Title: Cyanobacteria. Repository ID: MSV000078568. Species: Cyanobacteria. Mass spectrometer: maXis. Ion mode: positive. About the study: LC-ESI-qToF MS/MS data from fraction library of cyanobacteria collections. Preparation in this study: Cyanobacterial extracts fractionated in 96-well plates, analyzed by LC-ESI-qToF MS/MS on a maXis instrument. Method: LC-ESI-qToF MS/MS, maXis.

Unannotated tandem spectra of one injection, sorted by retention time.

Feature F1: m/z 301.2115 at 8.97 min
"m/e","Relative"
"109.0980","5"
"160.1342","6"
"217.1101","5"
"228.2346","5"
"239.2339","4"
"240.2382","5"
"241.2480","5"
"243.1343","5"
"257.2466","18"
"258.2501","15"
"261.1390","5"
"276.2642","8"
"282.2356","8"
"299.1604","10"
"299.3101","5"
"301.2096","100"

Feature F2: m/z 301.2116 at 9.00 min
"m/e","Relative"
"97.0971","6"
"103.0718","9"
"112.1227","5"
"117.0905","5"
"118.0926","5"
"137.1332","5"
"140.1194","6"
"149.1324","6"
"150.1379","5"
"167.1456","9"
"168.1480","6"
"178.1673","5"
"239.2357","8"
"240.2399","21"
"257.2463","36"
"258.2501","55"
"259.2507","11"
"263.1241","5"
"275.2599","10"
"276.2604","17"
"277.2923","8"
"301.2113","100"

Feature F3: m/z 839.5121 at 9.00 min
"m/e","Relative"
"239.2337","11"
"301.0922","8"
"313.2742","7"
"315.1041","7"
"331.1826","10"
"343.1378","8"
"415.1583","7"
"497.3082","35"
"498.3150","19"
"499.2422","8"
"569.3259","15"
"627.3646","12"
"639.3720","30"
"640.3774","14"
"653.3853","8"
"693.4167","18"
"694.4167","7"
"695.4191","8"
"733.4161","8"
"805.5040","13"
"837.4916","40"
"839.5102","100"

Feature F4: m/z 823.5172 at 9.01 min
"m/e","Relative"
"313.2708","11"
"315.1046","9"
"343.1377","7"
"471.2180","7"
"497.3067","32"
"498.3098","9"
"567.2714","7"
"569.3298","15"
"639.3690","25"
"640.3650","12"
"677.4255","7"
"678.4016","7"
"680.4263","8"
"681.4146","8"
"693.4149","7"
"694.4260","15"
"735.4249","22"
"775.4648","9"
"819.4849","19"
"820.4886","24"
"821.5024","52"
"823.5135","100"

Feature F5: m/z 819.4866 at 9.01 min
"m/e","Relative"
"185.0358","18"
"301.0920","31"
"313.2754","17"
"373.1178","24"
"384.1795","14"
"475.3235","18"
"497.3100","39"
"498.3127","34"
"569.3282","29"
"583.3414","24"
"611.3799","13"
"639.3699","37"
"640.3651","25"
"678.4212","19"
"679.3990","14"
"721.4167","16"
"733.4137","25"
"734.4061","16"
"735.4224","43"
"736.4242","20"
"773.4452","23"
"819.4813","100"

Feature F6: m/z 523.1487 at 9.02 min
"m/e","Relative"
"93.0684","12"
"225.1094","8"
"227.1032","10"
"243.1413","14"
"293.1357","8"
"301.1754","51"
"302.1791","30"
"308.0553","8"
"309.0345","8"
"319.1944","15"
"320.1940","9"
"361.1930","14"
"365.0638","8"
"407.3435","10"
"437.3738","12"
"438.3942","8"
"448.2798","9"
"450.2381","11"
"495.2797","12"
"496.2763","9"
"521.1478","92"
"523.1481","100"

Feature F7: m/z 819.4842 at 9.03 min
"m/e","Relative"
"186.0461","12"
"226.9646","13"
"301.0921","15"
"313.2756","17"
"347.1784","11"
"441.2701","13"
"477.3299","11"
"497.3077","42"
"499.3032","14"
"637.3957","16"
"639.3723","25"
"640.3721","21"
"679.4271","12"
"733.4137","13"
"734.4078","17"
"735.4245","20"
"773.4403","29"
"774.4435","19"
"816.5592","13"
"817.4731","18"
"817.5796","13"
"819.4904","100"

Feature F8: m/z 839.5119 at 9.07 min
"m/e","Relative"
"145.0508","5"
"313.2762","5"
"314.2731","6"
"315.1042","5"
"373.1061","6"
"430.9390","5"
"459.3011","5"
"485.2643","5"
"497.3052","13"
"559.4227","6"
"566.8862","5"
"588.3135","6"
"639.3689","43"
"640.3715","22"
"641.3835","5"
"693.4150","5"
"751.4227","22"
"805.4985","11"
"806.5132","5"
"837.4913","12"
"837.5861","12"
"839.5135","100"

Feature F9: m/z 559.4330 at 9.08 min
"m/e","Relative"
"147.1147","5"
"172.0939","4"
"192.0675","4"
"245.1311","5"
"250.2587","4"
"267.1883","5"
"273.1520","5"
"278.1382","4"
"278.2179","5"
"288.9257","7"
"301.1742","4"
"301.2106","27"
"304.2422","5"
"317.0525","4"
"322.7623","4"
"355.1938","4"
"364.2380","4"
"432.2280","6"
"438.8323","4"
"443.7029","5"
"521.4058","4"
"559.4323","100"

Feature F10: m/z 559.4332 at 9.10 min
"m/e","Relative"
"265.1103","2"
"267.0875","2"
"280.1400","2"
"301.2135","17"
"302.2156","5"
"346.2484","2"
"354.7101","3"
"372.8308","3"
"382.7143","2"
"389.2521","3"
"393.7730","2"
"398.2089","2"
"510.4387","2"
"513.3510","4"
"517.7493","2"
"536.8615","2"
"548.2798","2"
"551.2991","2"
"556.5085","2"
"557.3620","3"
"557.4312","3"
"559.4340","100"

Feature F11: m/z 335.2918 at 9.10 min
"m/e","Relative"
"95.0818","6"
"139.1459","7"
"148.1182","7"
"199.0953","7"
"235.1327","6"
"247.0856","6"
"276.7128","6"
"289.8161","6"
"296.1867","7"
"296.2107","8"
"301.1362","7"
"301.2088","7"
"303.2294","7"
"312.1034","7"
"312.7542","6"
"313.2060","6"
"313.3247","6"
"314.2032","7"
"332.1804","6"
"333.0951","7"
"333.1605","6"
"335.2932","100"

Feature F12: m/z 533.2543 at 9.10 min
"m/e","Relative"
"111.0442","11"
"133.0674","10"
"188.0533","11"
"258.1695","12"
"265.0876","11"
"303.1913","11"
"316.2626","11"
"335.2308","10"
"366.9018","10"
"401.2450","11"
"464.3074","11"
"475.2465","11"
"478.2021","11"
"487.2494","13"
"505.2459","11"
"507.2731","15"
"508.2781","11"
"514.2454","11"
"515.2417","45"
"516.2509","18"
"531.2960","10"
"533.2543","100"

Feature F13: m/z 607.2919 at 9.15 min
"m/e","Relative"
"327.2232","3"
"447.2199","8"
"448.2252","5"
"460.2293","5"
"461.2311","9"
"462.2448","4"
"473.2305","6"
"474.2307","4"
"475.2383","3"
"489.2648","4"
"506.2229","3"
"506.2670","5"
"507.2977","4"
"517.2601","6"
"520.2402","5"
"533.2559","25"
"534.2516","11"
"535.2676","12"
"536.2684","5"
"537.2809","4"
"605.2891","3"
"607.2905","100"

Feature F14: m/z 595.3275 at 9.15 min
"m/e","Relative"
"265.1718","9"
"290.1380","8"
"349.3141","9"
"421.2367","11"
"422.2532","11"
"430.3101","9"
"435.2614","9"
"479.2392","15"
"480.2592","8"
"507.2931","11"
"521.3148","8"
"522.2932","16"
"523.3027","9"
"533.2497","27"
"534.2576","19"
"563.3649","9"
"567.2978","11"
"569.2965","10"
"593.1595","8"
"593.2725","49"
"593.5070","12"
"595.3277","100"

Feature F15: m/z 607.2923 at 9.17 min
"m/e","Relative"
"327.2234","2"
"328.2361","1"
"435.2121","1"
"447.2135","1"
"448.2162","1"
"460.2204","1"
"461.2334","2"
"473.2373","1"
"506.2233","1"
"507.2440","1"
"519.2499","1"
"520.2385","1"
"533.2537","10"
"534.2549","3"
"535.2687","6"
"536.2706","3"
"537.2686","1"
"550.2537","2"
"578.2523","2"
"579.2406","1"
"605.4427","2"
"607.2913","100"

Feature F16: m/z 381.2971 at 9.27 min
"m/e","Relative"
"125.1353","4"
"145.1035","5"
"175.1517","4"
"193.2028","4"
"268.0772","4"
"281.8883","5"
"295.1923","7"
"296.8002","4"
"309.1009","4"
"313.1780","4"
"313.2024","8"
"314.1708","4"
"339.1743","4"
"340.8625","4"
"349.2250","4"
"353.3021","4"
"359.9584","4"
"371.7441","4"
"373.2845","4"
"378.2924","6"
"379.2853","7"
"381.2964","100"

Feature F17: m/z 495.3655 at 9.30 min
"m/e","Relative"
"117.0696","3"
"135.0537","3"
"185.0439","3"
"189.0808","3"
"220.9305","3"
"226.9537","13"
"242.9266","3"
"249.1138","3"
"250.1389","3"
"264.0256","3"
"268.3150","3"
"290.9351","3"
"331.1761","3"
"333.1204","3"
"367.2791","3"
"381.3017","13"
"382.3011","4"
"424.3430","3"
"428.2276","3"
"443.8620","3"
"472.6817","3"
"495.3656","100"

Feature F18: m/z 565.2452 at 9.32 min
"m/e","Relative"
"207.0950","6"
"315.2332","7"
"385.1631","6"
"399.3094","6"
"430.9175","6"
"452.2171","13"
"475.2348","10"
"477.1889","9"
"478.2756","7"
"492.2285","7"
"493.2566","20"
"494.2716","7"
"503.2483","11"
"504.2461","11"
"505.2266","10"
"506.2216","8"
"521.2566","12"
"521.3235","6"
"523.2567","8"
"537.2513","13"
"562.3436","8"
"565.2424","100"

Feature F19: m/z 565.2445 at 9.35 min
"m/e","Relative"
"167.0812","4"
"203.1114","4"
"220.9491","4"
"226.9517","21"
"263.1175","4"
"270.1567","4"
"293.2105","4"
"294.9397","8"
"295.1768","4"
"362.9252","10"
"363.9511","5"
"430.9099","6"
"453.2235","4"
"479.2293","4"
"495.3633","4"
"503.2448","9"
"504.2500","7"
"525.3803","4"
"537.2465","9"
"560.0531","4"
"562.3408","6"
"565.2451","100"

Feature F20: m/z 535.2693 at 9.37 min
"m/e","Relative"
"107.9671","5"
"260.1717","6"
"261.9082","9"
"282.9817","6"
"324.6812","6"
"364.2375","6"
"420.2262","7"
"424.2250","5"
"434.2372","7"
"435.2479","5"
"447.2093","9"
"460.2299","12"
"474.2353","8"
"493.1446","6"
"493.2507","5"
"507.2829","11"
"508.2789","7"
"520.2377","8"
"521.2701","6"
"533.2524","59"
"533.3216","16"
"535.2709","100"

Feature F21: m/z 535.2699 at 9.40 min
"m/e","Relative"
"125.0216","13"
"149.9696","9"
"285.2395","9"
"318.7874","9"
"347.1300","9"
"370.3635","10"
"379.2448","10"
"432.1986","8"
"433.2083","8"
"435.2556","14"
"447.2179","12"
"460.2273","8"
"469.7781","12"
"474.2264","12"
"477.2146","8"
"488.1983","8"
"492.2568","10"
"508.2740","9"
"518.2515","12"
"532.2439","8"
"533.2473","49"
"535.2692","100"

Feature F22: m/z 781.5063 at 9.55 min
"m/e","Relative"
"191.1830","4"
"226.9509","9"
"362.9325","6"
"392.2263","6"
"413.2144","6"
"414.2011","5"
"430.9164","12"
"487.3618","5"
"495.2919","4"
"496.2854","6"
"541.2941","7"
"567.3149","22"
"568.3210","11"
"580.8209","5"
"609.3612","9"
"624.3680","5"
"666.4322","4"
"689.1006","4"
"707.4388","9"
"779.4803","5"
"779.5289","9"
"781.5062","100"

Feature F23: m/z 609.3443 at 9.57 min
"m/e","Relative"
"111.9773","3"
"177.1248","3"
"183.1348","3"
"226.9529","5"
"243.1531","3"
"314.2976","3"
"421.2381","10"
"422.2392","5"
"429.1681","3"
"434.2432","3"
"436.2608","5"
"451.2028","5"
"476.2844","4"
"479.2426","4"
"495.0829","3"
"507.2948","4"
"522.3033","9"
"577.3533","3"
"581.3182","5"
"582.3153","4"
"607.4034","4"
"609.3436","100"

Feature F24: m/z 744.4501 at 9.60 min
"m/e","Relative"
"121.1269","8"
"163.0742","9"
"169.0991","8"
"202.1214","12"
"258.1854","8"
"263.1241","10"
"287.1658","8"
"354.8411","9"
"385.1593","8"
"385.2320","17"
"464.2057","13"
"465.2340","12"
"506.1712","8"
"513.8932","8"
"581.4830","8"
"708.4636","12"
"708.9668","17"
"740.5059","12"
"741.4969","25"
"742.4777","24"
"742.5129","22"
"744.4472","100"

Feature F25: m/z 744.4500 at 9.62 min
"m/e","Relative"
"107.9638","7"
"163.0334","7"
"221.1108","7"
"226.9521","15"
"255.1465","7"
"257.1793","11"
"287.1553","8"
"301.1760","10"
"302.2005","8"
"311.2647","14"
"322.2079","8"
"325.2402","15"
"330.3144","7"
"362.9244","10"
"464.2104","18"
"465.3581","8"
"725.5219","8"
"740.4901","7"
"740.5446","10"
"741.4910","16"
"742.4951","9"
"744.4457","100"

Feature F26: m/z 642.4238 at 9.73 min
"m/e","Relative"
"138.0866","13"
"158.9617","19"
"171.1004","13"
"203.0491","13"
"226.9451","13"
"301.1844","13"
"334.3311","18"
"486.7440","15"
"496.8203","15"
"554.7624","14"
"565.2133","12"
"573.4465","18"
"574.4747","13"
"576.8799","16"
"587.4011","17"
"625.2235","12"
"626.2182","13"
"627.2027","15"
"639.9431","14"
"640.4296","24"
"640.4910","20"
"642.4216","100"

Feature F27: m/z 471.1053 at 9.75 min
"m/e","Relative"
"116.0524","14"
"172.1150","33"
"175.9902","10"
"188.9275","9"
"203.0207","7"
"218.0702","7"
"268.0230","8"
"286.0323","8"
"373.2649","6"
"429.2990","9"
"437.9942","8"
"453.8295","6"
"468.5450","5"
"469.3586","9"
"469.5437","8"
"471.1031","100"

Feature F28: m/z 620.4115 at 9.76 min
"m/e","Relative"
"133.0833","8"
"156.0105","7"
"226.9616","8"
"234.1265","7"
"263.1283","11"
"264.1323","17"
"282.2826","7"
"313.2152","7"
"360.3364","12"
"361.2015","7"
"362.9133","7"
"379.2295","8"
"405.2454","8"
"463.2399","7"
"483.2725","9"
"523.6256","10"
"601.4633","7"
"617.4214","12"
"618.2429","7"
"618.4152","10"
"618.4727","8"
"620.4090","100"

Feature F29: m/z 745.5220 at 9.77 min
"m/e","Relative"
"139.1153","2"
"173.1319","2"
"226.9488","9"
"249.1389","2"
"251.1503","3"
"251.1937","2"
"313.2705","2"
"346.2549","3"
"404.9209","2"
"447.9150","2"
"449.2706","2"
"504.3279","2"
"561.4717","2"
"562.4482","5"
"563.4625","3"
"665.2972","2"
"676.7633","2"
"699.4050","3"
"741.4673","3"
"742.4913","4"
"743.5024","13"
"745.5181","100"

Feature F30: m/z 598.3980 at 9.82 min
"m/e","Relative"
"199.1259","3"
"226.9491","12"
"298.1680","4"
"313.2718","3"
"320.8909","4"
"362.9300","9"
"375.2514","4"
"392.2179","3"
"408.8872","4"
"423.3359","3"
"482.7822","4"
"511.6663","4"
"549.3514","4"
"560.8209","3"
"586.9280","3"
"595.4407","5"
"595.9208","9"
"596.4242","9"
"596.6132","4"
"596.6646","4"
"596.8834","5"
"598.3960","100"

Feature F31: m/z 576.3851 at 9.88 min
"m/e","Relative"
"201.0404","8"
"218.1584","8"
"224.0774","8"
"226.9478","9"
"227.9492","7"
"235.1295","8"
"242.9266","9"
"249.1829","7"
"310.3231","10"
"311.1440","9"
"362.7010","8"
"369.1619","9"
"437.8818","10"
"441.8975","8"
"494.2550","9"
"529.4531","8"
"533.1967","8"
"573.3907","8"
"573.9058","10"
"574.4046","15"
"574.4486","17"
"576.3837","100"

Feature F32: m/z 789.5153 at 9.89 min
"m/e","Relative"
"184.0800","5"
"226.9551","10"
"227.9507","5"
"239.2331","6"
"300.1939","6"
"307.2245","5"
"378.9234","5"
"381.3292","6"
"386.2538","5"
"398.2166","5"
"403.2206","5"
"448.2124","5"
"466.5266","6"
"467.5393","7"
"497.3091","8"
"719.8165","5"
"723.9930","5"
"786.1037","5"
"786.5389","5"
"786.5970","5"
"787.5069","7"
"789.5091","100"

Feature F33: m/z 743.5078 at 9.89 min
"m/e","Relative"
"105.0758","10"
"165.1317","9"
"211.2007","8"
"219.0942","9"
"254.9877","10"
"293.2072","9"
"299.0570","8"
"307.8981","9"
"311.2704","10"
"322.2117","10"
"326.2370","9"
"368.2332","9"
"400.3124","8"
"401.2155","9"
"439.3073","9"
"472.7985","11"
"543.3646","9"
"561.4653","9"
"605.7468","8"
"741.4929","9"
"741.6052","11"
"743.5073","100"

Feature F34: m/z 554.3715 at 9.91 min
"m/e","Relative"
"107.0889","7"
"177.1540","5"
"209.0975","8"
"219.1474","7"
"226.9618","7"
"253.1353","8"
"263.1211","6"
"264.1811","7"
"417.7287","6"
"481.2449","6"
"499.9042","6"
"509.5444","6"
"520.2885","7"
"527.9937","6"
"543.3928","6"
"543.8800","8"
"551.2899","8"
"551.6423","6"
"551.9006","9"
"552.3959","19"
"552.4448","8"
"554.3707","100"

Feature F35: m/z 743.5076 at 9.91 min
"m/e","Relative"
"195.1470","6"
"220.2271","8"
"226.9528","8"
"257.2443","6"
"302.1871","8"
"313.2687","6"
"381.2984","6"
"401.3128","6"
"416.2177","6"
"426.1587","6"
"498.8857","6"
"519.3945","6"
"526.1568","7"
"531.2457","6"
"585.4551","6"
"605.3687","7"
"606.4627","9"
"639.3790","8"
"740.4653","8"
"741.4771","18"
"741.5269","6"
"743.5041","100"

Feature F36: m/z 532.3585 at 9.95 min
"m/e","Relative"
"185.1441","7"
"210.1174","7"
"220.1235","8"
"221.1849","7"
"226.9569","6"
"275.2016","7"
"309.0201","6"
"310.1722","7"
"442.8141","7"
"465.2193","13"
"466.2169","7"
"467.3441","9"
"515.3965","7"
"521.3781","7"
"521.8669","6"
"524.7192","10"
"529.3729","5"
"529.4235","11"
"530.2673","6"
"530.3910","16"
"530.5250","11"
"532.3574","100"

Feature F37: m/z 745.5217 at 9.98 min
"m/e","Relative"
"245.2026","3"
"313.2717","5"
"373.2726","2"
"382.3004","3"
"401.2886","2"
"417.2199","2"
"425.3904","2"
"465.3636","2"
"474.9388","2"
"568.4070","3"
"585.4412","3"
"586.4521","3"
"587.4678","8"
"588.4659","3"
"681.4260","3"
"729.4850","3"
"741.4861","6"
"742.3737","5"
"742.4961","8"
"743.3997","2"
"743.5056","23"
"745.5236","100"

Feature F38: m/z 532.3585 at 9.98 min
"m/e","Relative"
"153.0170","11"
"215.0301","10"
"219.1119","11"
"221.1139","9"
"234.1539","11"
"235.1335","9"
"237.2461","9"
"255.1435","10"
"277.1730","9"
"329.2422","18"
"342.2048","8"
"395.2434","9"
"400.9856","10"
"434.3779","10"
"508.9242","11"
"512.0674","11"
"521.8600","10"
"522.3785","10"
"529.3842","12"
"530.3813","18"
"530.5306","12"
"532.3556","100"

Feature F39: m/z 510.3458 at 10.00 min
"m/e","Relative"
"234.1359","11"
"242.9237","17"
"281.1604","9"
"284.2894","9"
"298.9093","10"
"308.9050","10"
"319.2109","9"
"349.3478","10"
"354.2867","14"
"358.2650","9"
"371.2455","13"
"373.2115","11"
"410.4711","10"
"418.2293","12"
"427.2318","11"
"469.3820","11"
"471.7998","11"
"490.5192","12"
"493.5566","11"
"508.3277","11"
"508.5438","67"
"510.3423","100"

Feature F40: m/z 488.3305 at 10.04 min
"m/e","Relative"
"219.1797","8"
"232.1209","11"
"325.1013","11"
"325.3417","9"
"342.0391","8"
"386.3750","9"
"415.4008","9"
"421.2300","9"
"427.3466","8"
"432.2609","10"
"433.4450","8"
"445.3265","10"
"454.2964","8"
"485.8662","9"
"486.3428","11"
"488.3304","100"

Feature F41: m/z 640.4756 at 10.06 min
"m/e","Relative"
"223.1546","6"
"226.9525","6"
"247.1604","6"
"249.0979","7"
"272.0410","5"
"318.1267","5"
"437.1822","5"
"476.3970","6"
"488.3257","6"
"541.3016","6"
"563.3738","5"
"570.1874","6"
"579.4781","5"
"581.4586","6"
"599.4291","5"
"600.4286","7"
"621.2947","5"
"625.4739","5"
"631.2812","5"
"637.3063","5"
"638.3446","6"
"640.4734","100"

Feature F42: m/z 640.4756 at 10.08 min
"m/e","Relative"
"158.9627","7"
"187.0636","7"
"203.0518","7"
"228.9538","7"
"241.1862","7"
"303.3365","9"
"333.2510","7"
"396.2489","8"
"408.2236","7"
"429.3154","7"
"437.1448","7"
"465.1050","7"
"522.3373","9"
"535.3356","7"
"578.4844","10"
"599.4272","7"
"599.4396","7"
"599.4565","11"
"637.3124","7"
"638.4073","8"
"638.5079","9"
"640.4747","100"

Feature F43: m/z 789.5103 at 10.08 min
"m/e","Relative"
"127.0392","10"
"200.1637","9"
"226.9548","11"
"239.2298","10"
"253.0621","10"
"277.2358","10"
"313.1800","8"
"313.2707","17"
"417.2281","9"
"497.3090","40"
"499.3368","8"
"531.2496","13"
"533.2755","14"
"548.7407","10"
"580.3985","10"
"630.4315","9"
"650.4979","10"
"679.3997","14"
"737.1833","10"
"785.6323","9"
"787.4975","54"
"789.5109","100"

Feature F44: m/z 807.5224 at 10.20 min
"m/e","Relative"
"226.9512","22"
"258.2588","5"
"294.2201","5"
"301.0974","7"
"326.2433","5"
"430.9182","7"
"465.2074","6"
"466.8536","5"
"497.3043","7"
"498.3119","8"
"639.3847","5"
"681.4153","7"
"719.4338","7"
"721.4467","21"
"722.4542","10"
"737.4929","6"
"739.4871","5"
"761.4747","22"
"789.5048","6"
"804.9680","5"
"805.5079","44"
"807.5203","100"

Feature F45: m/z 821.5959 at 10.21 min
"m/e","Relative"
"137.0454","8"
"184.0677","10"
"198.9771","8"
"226.9565","8"
"227.9550","7"
"299.2014","7"
"322.3545","7"
"344.2326","7"
"365.8043","9"
"385.1864","8"
"391.3081","7"
"395.2590","6"
"398.2759","7"
"414.2048","8"
"430.9169","7"
"479.3774","7"
"516.8705","7"
"570.8626","8"
"639.3731","7"
"774.3873","8"
"819.1185","7"
"821.5932","100"

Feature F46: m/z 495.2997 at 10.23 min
"m/e","Relative"
"168.9802","2"
"184.1841","2"
"226.9510","18"
"227.0307","2"
"242.2788","2"
"307.1898","3"
"318.7949","2"
"333.9203","3"
"355.1000","3"
"355.2801","2"
"362.9335","2"
"368.0159","3"
"388.3888","2"
"414.2904","3"
"415.2754","2"
"430.9009","2"
"476.2543","2"
"481.1270","2"
"492.5514","2"
"493.2736","3"
"493.4315","3"
"495.2993","100"

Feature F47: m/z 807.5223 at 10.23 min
"m/e","Relative"
"91.9791","10"
"105.0739","11"
"119.0832","9"
"185.0414","9"
"301.1425","9"
"313.2707","12"
"362.9312","10"
"413.2648","95"
"414.2711","64"
"416.2687","11"
"454.2959","12"
"497.3074","17"
"681.4233","24"
"682.4330","12"
"711.3890","10"
"721.4503","11"
"722.4532","10"
"761.2496","9"
"761.4805","15"
"789.5081","12"
"805.4998","26"
"807.5206","100"

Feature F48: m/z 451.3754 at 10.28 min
"m/e","Relative"
"169.1018","3"
"177.0904","3"
"182.0241","3"
"243.9421","3"
"271.2081","3"
"285.3070","3"
"301.1362","3"
"329.2341","3"
"343.2182","3"
"363.8240","3"
"378.3233","3"
"382.2875","10"
"388.2239","3"
"404.3646","3"
"413.2600","14"
"413.3400","5"
"414.2822","3"
"414.3405","3"
"430.2606","3"
"436.3840","3"
"449.3266","4"
"451.3757","100"

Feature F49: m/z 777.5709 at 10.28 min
"m/e","Relative"
"156.1697","9"
"172.0286","12"
"226.9505","17"
"262.9467","10"
"313.2647","16"
"313.2929","11"
"342.2859","11"
"351.1467","9"
"352.1705","9"
"360.2340","12"
"392.2027","10"
"413.2215","11"
"415.1536","9"
"430.9544","12"
"447.1935","10"
"496.5854","9"
"509.2747","10"
"515.3879","10"
"530.4659","10"
"765.5233","11"
"775.4629","9"
"777.5685","100"

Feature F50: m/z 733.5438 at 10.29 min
"m/e","Relative"
"173.0770","7"
"200.1329","6"
"207.0304","7"
"216.0997","8"
"226.9536","8"
"249.1830","7"
"263.1145","7"
"287.1286","7"
"343.2182","7"
"372.1854","8"
"466.3209","7"
"485.3094","7"
"487.1219","7"
"504.2835","7"
"617.4269","8"
"662.3951","7"
"675.5319","7"
"711.7976","7"
"723.8434","7"
"730.5211","10"
"730.9773","8"
"733.5427","100"

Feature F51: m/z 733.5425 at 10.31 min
"m/e","Relative"
"160.1217","5"
"177.1089","6"
"203.0577","7"
"226.9501","6"
"256.2543","5"
"265.0908","6"
"276.1965","6"
"303.1566","5"
"332.0897","7"
"341.3329","6"
"362.9267","8"
"363.2018","7"
"368.2717","6"
"377.1706","7"
"405.2536","6"
"418.1640","7"
"456.8582","8"
"522.5963","6"
"599.4187","7"
"723.5008","6"
"729.6005","7"
"733.5417","100"

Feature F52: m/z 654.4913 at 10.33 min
"m/e","Relative"
"174.1284","4"
"185.8869","5"
"187.1481","4"
"191.0701","4"
"226.9509","5"
"313.2892","4"
"326.2614","4"
"353.2457","5"
"381.2942","4"
"591.4648","5"
"621.3844","5"
"630.4617","4"
"631.0065","5"
"633.1582","4"
"633.3034","5"
"638.4829","5"
"651.3072","6"
"651.4631","5"
"652.3112","6"
"652.4918","9"
"652.5511","4"
"654.4899","100"

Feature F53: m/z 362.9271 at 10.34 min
"m/e","Relative"
"95.0818","6"
"158.9627","32"
"226.8986","6"
"226.9525","100"
"227.9495","5"
"228.9509","7"
"243.1717","7"
"263.1273","6"
"329.7325","9"
"347.7237","9"
"360.2425","11"
"360.3234","25"
"361.2021","6"
"361.2360","6"
"361.3214","13"

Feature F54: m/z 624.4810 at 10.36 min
"m/e","Relative"
"160.1142","4"
"196.1738","6"
"227.0817","4"
"235.1266","6"
"262.1244","4"
"314.2836","6"
"329.1863","9"
"340.3555","4"
"352.2571","4"
"370.2521","4"
"380.2303","4"
"404.2566","4"
"431.2561","4"
"539.4424","4"
"547.2596","5"
"547.3434","4"
"583.4478","4"
"592.8648","4"
"605.4533","4"
"606.4703","4"
"622.5115","7"
"624.4805","100"

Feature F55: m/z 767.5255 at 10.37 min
"m/e","Relative"
"142.1577","9"
"158.9643","13"
"226.9523","45"
"269.1504","8"
"294.9514","9"
"313.2691","13"
"350.2522","9"
"360.2227","9"
"362.9260","8"
"365.1654","9"
"412.3844","8"
"430.9087","13"
"441.2620","9"
"497.3064","11"
"498.9001","12"
"511.2974","10"
"566.8920","22"
"624.4844","12"
"763.5761","11"
"765.5002","10"
"765.5455","15"
"767.5246","100"

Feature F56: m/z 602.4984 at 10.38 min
"m/e","Relative"
"102.0540","8"
"158.9639","9"
"195.1358","8"
"226.9522","20"
"235.1296","8"
"272.2580","16"
"305.2167","8"
"312.2567","16"
"313.2708","8"
"330.2602","11"
"362.9288","11"
"498.9034","14"
"566.4750","14"
"566.9136","9"
"567.4794","12"
"584.4857","37"
"585.4959","18"
"586.4822","11"
"599.3957","10"
"599.4797","8"
"600.4341","8"
"602.4979","100"

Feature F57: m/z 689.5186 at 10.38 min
"m/e","Relative"
"158.9653","8"
"221.0815","8"
"226.9554","14"
"242.1456","8"
"252.9737","7"
"264.0484","10"
"284.8466","8"
"294.9344","7"
"295.2010","8"
"303.2086","8"
"362.9155","7"
"430.1946","8"
"575.3992","8"
"634.9327","8"
"643.8253","7"
"643.9818","8"
"667.4451","10"
"671.4921","8"
"685.5466","9"
"686.5184","7"
"687.4428","10"
"689.5169","100"

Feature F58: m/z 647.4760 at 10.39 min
"m/e","Relative"
"147.0616","6"
"169.1328","6"
"189.0234","8"
"219.1562","6"
"226.8718","8"
"226.9138","6"
"233.1592","7"
"243.9452","6"
"281.8181","6"
"319.2677","7"
"359.2080","7"
"369.1844","9"
"442.8731","6"
"444.9405","6"
"456.2671","7"
"530.5347","8"
"559.2674","7"
"576.3545","6"
"642.8157","7"
"645.4366","10"
"645.4910","100"
"647.4771","22"

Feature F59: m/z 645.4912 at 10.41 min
"m/e","Relative"
"123.0357","4"
"174.9436","4"
"204.1595","5"
"216.0440","5"
"226.9550","4"
"282.8380","5"
"305.2392","4"
"362.9209","9"
"363.0954","5"
"368.1837","4"
"444.8647","4"
"465.0752","4"
"466.2090","5"
"466.3766","4"
"495.4416","4"
"578.8702","4"
"596.2422","5"
"606.8986","5"
"622.2430","6"
"643.3995","5"
"643.4636","4"
"645.4899","100"

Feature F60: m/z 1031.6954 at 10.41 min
"m/e","Relative"
"148.9259","6"
"200.9502","7"
"216.9255","7"
"226.9477","8"
"252.8945","8"
"318.1909","6"
"344.2586","9"
"345.0235","6"
"358.1442","7"
"362.2236","7"
"403.3166","7"
"405.1693","7"
"502.2027","7"
"507.3226","7"
"522.5888","6"
"582.3375","10"
"698.8210","7"
"721.5050","6"
"807.5568","7"
"822.6602","7"
"987.5344","7"
"1031.6956","100"
